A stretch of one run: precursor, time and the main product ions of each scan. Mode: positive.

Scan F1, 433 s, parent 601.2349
89.0648/0.03, 121.0708/0.01, 133.0930/0.05, 149.0692/0.01, 163.0837/0.01, 177.1218/0.02, 233.0906/0.20, 234.0960/0.03, 261.1245/0.01, 261.2378/0.02, 305.2646/0.01, 365.1526/0.03, 381.1144/0.25, 382.1173/0.04, 479.1928/0.08, 480.1976/0.03, 599.3922/0.03, 601.2349/1.00

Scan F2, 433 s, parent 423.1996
85.1071/0.04, 89.0646/0.07, 107.0890/0.03, 111.0867/0.04, 153.0016/0.06, 180.9986/0.10, 185.1414/0.03, 195.1343/0.04, 251.0905/0.03, 259.1052/0.03, 301.1587/0.23, 302.1640/0.04, 353.2177/0.07, 371.2288/0.12, 420.3017/0.45, 421.3079/0.15, 421.3840/0.03, 423.2007/1.00

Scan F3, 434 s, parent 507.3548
85.1064/0.02, 89.0653/0.07, 97.1059/0.01, 105.0397/0.01, 121.0723/0.02, 125.1034/0.01, 133.0933/0.12, 144.0867/0.02, 177.1207/0.05, 251.0928/0.02, 277.1118/0.01, 289.1758/0.01, 333.2049/0.01, 340.2366/0.01, 375.2192/0.01, 504.3448/0.01, 505.3411/0.02, 507.3554/1.00

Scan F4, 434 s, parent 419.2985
89.0649/0.06, 105.0393/0.07, 123.0126/0.02, 133.0941/0.04, 141.0255/0.05, 149.0650/0.02, 151.0100/0.03, 163.0842/0.09, 169.0215/0.05, 170.0275/0.02, 180.9985/0.02, 197.0173/0.02, 215.0318/0.02, 293.1486/0.03, 301.1572/0.02, 415.2007/0.02, 417.2783/0.02, 419.2981/1.00

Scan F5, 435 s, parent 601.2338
85.1057/0.01, 89.0651/0.04, 133.0930/0.05, 149.0680/0.02, 163.0854/0.01, 177.1221/0.03, 233.0908/0.17, 234.0940/0.02, 261.1238/0.02, 261.2346/0.02, 365.1541/0.04, 381.1140/0.19, 382.1160/0.04, 421.1492/0.01, 479.1912/0.15, 480.1969/0.04, 599.3844/0.03, 601.2341/1.00

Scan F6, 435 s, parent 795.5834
89.0654/0.01, 133.0932/0.02, 792.6285/0.01, 793.5143/0.01, 793.5640/0.01, 795.5839/1.00

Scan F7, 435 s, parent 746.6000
85.1060/0.10, 89.0644/0.47, 99.1222/0.06, 113.1390/0.07, 117.0965/0.06, 127.1548/0.06, 131.0769/0.08, 133.0928/1.00, 134.0964/0.07, 177.1216/0.65, 221.1495/0.17, 265.1790/0.07, 271.2781/0.10, 315.3052/0.09, 547.3582/0.08, 729.5726/0.29, 730.5771/0.11, 746.5998/0.65

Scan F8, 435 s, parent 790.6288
85.1069/0.10, 89.0651/0.41, 99.1234/0.05, 113.1383/0.10, 117.0967/0.10, 127.1548/0.07, 133.0930/1.00, 134.0963/0.08, 175.1062/0.06, 177.1211/0.59, 221.1498/0.19, 265.1777/0.08, 271.2776/0.09, 309.2064/0.06, 315.3071/0.12, 773.6027/0.25, 774.6062/0.10, 790.6281/0.75

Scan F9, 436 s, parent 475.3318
89.0646/0.11, 133.0929/0.12, 154.0948/0.04, 177.1212/0.07, 251.0917/0.05, 277.1084/0.04, 450.3065/0.03, 472.3196/0.42, 472.8238/0.29, 473.3683/1.00, 475.3302/0.74

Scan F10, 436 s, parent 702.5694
85.1059/0.13, 89.0644/0.52, 99.1214/0.06, 113.1381/0.08, 117.0966/0.08, 127.1540/0.08, 133.0925/1.00, 134.0962/0.07, 175.1064/0.06, 177.1208/0.52, 221.1501/0.14, 265.1769/0.06, 315.3059/0.08, 365.1516/0.07, 503.3298/0.09, 685.5415/0.26, 686.5441/0.10, 702.5681/0.41

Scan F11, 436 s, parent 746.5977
85.1053/0.11, 89.0646/0.42, 99.1226/0.06, 113.1386/0.08, 117.0980/0.08, 127.1551/0.08, 133.0925/1.00, 134.0959/0.07, 177.1208/0.64, 178.1235/0.06, 221.1489/0.16, 265.1769/0.08, 271.2750/0.07, 315.3052/0.09, 547.3606/0.08, 729.5702/0.31, 730.5754/0.11, 746.5965/0.58

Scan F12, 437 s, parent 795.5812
89.0633/0.01, 133.0928/0.02, 177.1218/0.01, 792.6305/0.01, 793.5161/0.01, 795.5814/1.00

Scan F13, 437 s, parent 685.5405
85.1056/0.11, 87.0484/0.06, 89.0644/0.55, 90.0683/0.04, 99.1233/0.04, 117.0973/0.07, 127.1543/0.04, 131.0761/0.05, 133.0927/1.00, 134.0956/0.04, 175.1058/0.06, 177.1210/0.55, 221.1490/0.09, 503.3368/0.04, 651.4094/0.04, 683.4631/0.31, 683.9465/0.09, 685.5436/0.05

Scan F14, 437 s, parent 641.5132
71.0906/0.09, 85.1057/0.12, 87.0477/0.05, 89.0646/0.62, 99.1223/0.06, 113.1383/0.06, 117.0972/0.08, 133.0931/1.00, 134.0971/0.08, 147.0875/0.04, 175.1038/0.05, 177.1213/0.43, 221.1496/0.07, 261.2350/0.06, 265.1779/0.04, 607.3764/0.05, 639.4350/0.38, 639.9142/0.08

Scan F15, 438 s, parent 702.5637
85.1051/0.11, 89.0639/0.50, 113.1367/0.08, 117.0960/0.07, 127.1541/0.06, 131.0753/0.07, 133.0914/1.00, 134.0953/0.08, 175.1043/0.06, 177.1194/0.58, 221.1472/0.13, 265.1771/0.06, 271.2750/0.09, 315.3016/0.08, 503.3263/0.11, 685.5367/0.27, 686.5400/0.09, 702.5621/0.46

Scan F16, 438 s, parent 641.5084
71.0892/0.08, 85.1047/0.14, 87.0486/0.06, 89.0639/0.61, 99.1217/0.05, 113.1370/0.06, 117.0959/0.10, 125.1396/0.05, 127.1532/0.09, 131.0760/0.07, 133.0916/1.00, 134.0943/0.06, 177.1193/0.51, 221.1482/0.12, 315.3085/0.06, 607.3688/0.04, 639.4295/0.24, 639.9137/0.05

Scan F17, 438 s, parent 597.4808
71.0901/0.08, 85.1050/0.14, 87.0487/0.04, 89.0639/0.70, 99.1225/0.04, 117.0962/0.08, 127.1545/0.08, 131.0760/0.05, 133.0913/1.00, 134.0949/0.04, 163.0818/0.05, 177.1194/0.48, 221.1487/0.09, 318.2192/0.05, 415.2685/0.06, 563.3421/0.04, 595.4023/0.34, 595.8796/0.05

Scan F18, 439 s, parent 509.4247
71.0889/0.08, 85.1057/0.27, 89.0638/0.73, 90.0673/0.05, 97.1056/0.05, 111.1220/0.06, 113.1371/0.06, 133.0916/1.00, 134.0959/0.08, 177.1199/0.38, 221.1465/0.05, 283.1847/0.06, 289.1758/0.10, 327.2129/0.11, 340.2316/0.09, 375.2123/0.07, 475.2842/0.06, 507.3506/0.84

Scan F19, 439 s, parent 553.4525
71.0895/0.07, 85.1050/0.10, 87.0484/0.05, 89.0635/0.73, 90.0681/0.06, 97.1055/0.04, 99.1209/0.07, 117.0958/0.04, 127.1541/0.04, 133.0915/1.00, 134.0956/0.08, 177.1194/0.36, 221.1473/0.05, 327.2152/0.06, 333.2030/0.05, 371.2444/0.07, 384.2589/0.07, 551.3779/0.47

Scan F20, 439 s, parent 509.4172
71.0888/0.08, 85.1042/0.25, 87.0483/0.05, 89.0621/0.85, 90.0670/0.05, 97.1051/0.05, 117.0958/0.05, 133.0895/1.00, 134.0932/0.07, 177.1174/0.34, 274.1866/0.06, 283.1823/0.06, 289.1706/0.07, 327.2069/0.06, 333.1974/0.07, 340.2296/0.08, 475.2828/0.05, 507.3429/0.56

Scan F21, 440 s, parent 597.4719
71.0880/0.04, 85.1040/0.16, 87.0475/0.05, 89.0627/0.64, 99.1206/0.03, 111.1191/0.05, 113.1355/0.05, 117.0937/0.04, 127.1524/0.05, 131.0745/0.03, 133.0900/1.00, 134.0928/0.07, 177.1173/0.42, 178.1209/0.05, 221.1431/0.06, 318.2150/0.04, 415.2661/0.06, 595.3916/0.11

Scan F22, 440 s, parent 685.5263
71.0888/0.07, 85.1044/0.10, 87.0468/0.07, 89.0626/0.58, 113.1355/0.06, 117.0949/0.09, 127.1510/0.06, 131.0733/0.06, 133.0896/1.00, 134.0922/0.08, 177.1174/0.41, 183.2149/0.06, 221.1436/0.10, 271.2706/0.05, 315.2983/0.06, 355.2933/0.06, 651.3908/0.06, 683.4456/0.08

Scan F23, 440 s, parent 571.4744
71.0893/0.06, 85.1048/0.13, 89.0626/0.54, 99.1196/0.07, 113.1358/0.08, 127.1513/0.06, 133.0894/1.00, 134.0935/0.07, 177.1172/0.51, 221.1439/0.11, 271.2720/0.07, 283.1831/0.06, 315.2970/0.06, 327.2078/0.05, 371.2386/0.23, 372.2411/0.05, 553.4446/0.29, 554.4479/0.09

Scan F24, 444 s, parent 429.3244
85.0313/0.01, 89.0616/0.02, 102.0684/0.01, 133.0895/0.02, 177.1170/0.01, 207.0581/0.01, 233.0748/0.01, 251.0835/0.02, 274.1815/0.01, 277.0989/0.01, 406.2653/0.01, 406.7651/0.01, 429.3253/1.00

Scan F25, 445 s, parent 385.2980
89.0622/0.01, 161.0670/0.03, 163.0301/0.02, 181.0441/0.02, 189.0478/0.01, 205.0930/0.02, 207.0576/0.04, 233.0737/0.03, 249.1221/0.01, 251.0840/0.05, 252.0874/0.01, 274.1807/0.01, 277.1008/0.05, 321.1267/0.02, 362.2365/0.04, 362.7402/0.02, 365.1548/0.02, 385.2984/1.00

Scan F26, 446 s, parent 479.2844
89.0620/0.07, 133.0880/0.10, 137.0023/0.50, 147.0236/0.05, 155.0139/0.03, 177.1157/0.04, 191.0134/0.18, 193.0661/0.07, 200.9984/0.11, 219.0089/1.00, 220.0127/0.09, 237.0196/0.10, 275.0730/0.07, 283.1802/0.04, 293.0825/0.09, 349.1471/0.07

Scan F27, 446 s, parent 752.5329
751.5292/1.00, 752.5325/0.38

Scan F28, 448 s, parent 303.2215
71.0150/0.23, 89.0253/1.00, 99.0098/0.06, 145.0885/0.21

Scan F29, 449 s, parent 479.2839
71.0879/0.05, 85.1028/0.06, 89.0619/0.28, 133.0886/0.40, 137.0023/0.43, 147.0231/0.05, 177.1148/0.14, 191.0129/0.16, 200.9980/0.10, 219.0092/1.00, 220.0117/0.07, 237.0185/0.09, 275.0720/0.07, 283.1799/0.15, 293.0829/0.12, 349.1476/0.06, 465.3854/0.06, 477.3260/0.08

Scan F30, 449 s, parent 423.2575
134.9868/0.09, 152.9977/0.41, 162.9823/0.32, 180.9931/1.00, 181.9967/0.05, 199.0041/0.16, 237.0567/0.05

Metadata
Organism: Homo sapiens
MS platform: maXis
Preparation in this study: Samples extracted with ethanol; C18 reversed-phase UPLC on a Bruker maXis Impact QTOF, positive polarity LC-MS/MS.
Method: C18 RP-UPLC maXis Impact positive mode
Clinical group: healthy late preterm infant
Material: oral cavity swab
Keywords: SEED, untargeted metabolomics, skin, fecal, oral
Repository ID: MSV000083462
